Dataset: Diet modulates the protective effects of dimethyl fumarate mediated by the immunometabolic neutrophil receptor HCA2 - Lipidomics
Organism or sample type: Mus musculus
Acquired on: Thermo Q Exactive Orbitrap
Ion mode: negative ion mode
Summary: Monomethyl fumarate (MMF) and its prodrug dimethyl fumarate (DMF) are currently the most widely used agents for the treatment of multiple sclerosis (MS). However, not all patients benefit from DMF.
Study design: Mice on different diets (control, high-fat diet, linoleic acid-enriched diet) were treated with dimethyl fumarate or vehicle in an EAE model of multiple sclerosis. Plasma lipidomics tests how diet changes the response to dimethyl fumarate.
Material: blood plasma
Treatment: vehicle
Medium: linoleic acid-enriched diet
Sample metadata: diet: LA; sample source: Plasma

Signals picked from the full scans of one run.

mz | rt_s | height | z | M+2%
866.630 | 963 | 1.0e5 | - | -
936.675 | 963 | 1.0e5 | - | -
642.562 | 963 | 8.5e4 | - | -
694.636 | 963 | 7.3e4 | - | -
1025.678 | 963 | 6.9e4 | - | -
1161.653 | 963 | 6.7e4 | - | -
708.617 | 963 | 6.5e4 | 1 | -
1540.574 | 963 | 6.2e4 | - | -
1515.520 | 963 | 6.1e4 | 1 | 70
1474.551 | 963 | 5.2e4 | - | -
1315.569 | 963 | 5.0e4 | 1 | -
1179.598 | 963 | 4.9e4 | - | -
786.601 | 963 | 4.5e4 | - | -
874.658 | 965 | 2.1e5 | - | -
1593.539 | 965 | 1.1e5 | 1 | -
942.646 | 965 | 4.2e4 | - | -
668.622 | 967 | 2.7e5 | 1 | -
714.627 | 967 | 1.2e5 | 1 | -
920.674 | 969 | 8.8e4 | 1 | -
871.663 | 969 | 8.6e4 | - | -
1111.720 | 969 | 5.4e4 | 1 | -
541.464 | 969 | 4.7e4 | - | -
808.625 | 970 | 5.3e5 | 1 | 14
831.662 | 970 | 9.7e4 | - | -
1012.590 | 970 | 5.9e4 | - | -
886.701 | 972 | 5.7e5 | 1 | 24
924.618 | 972 | 1.2e5 | - | -
876.614 | 972 | 1.2e5 | 1 | -
944.604 | 972 | 8.5e4 | - | -
842.591 | 972 | 8.4e4 | - | -
842.608 | 972 | 7.0e4 | - | -
919.697 | 972 | 6.2e4 | - | -
774.620 | 972 | 5.5e4 | 1 | -
796.592 | 972 | 4.9e4 | - | -
978.651 | 974 | 6.0e5 | 1 | 20
850.597 | 974 | 3.3e5 | 1 | -
678.607 | 974 | 2.9e5 | 1 | -
856.691 | 974 | 2.9e5 | - | -
1090.853 | 974 | 2.7e5 | 1 | 31
1010.676 | 974 | 2.6e5 | 1 | -
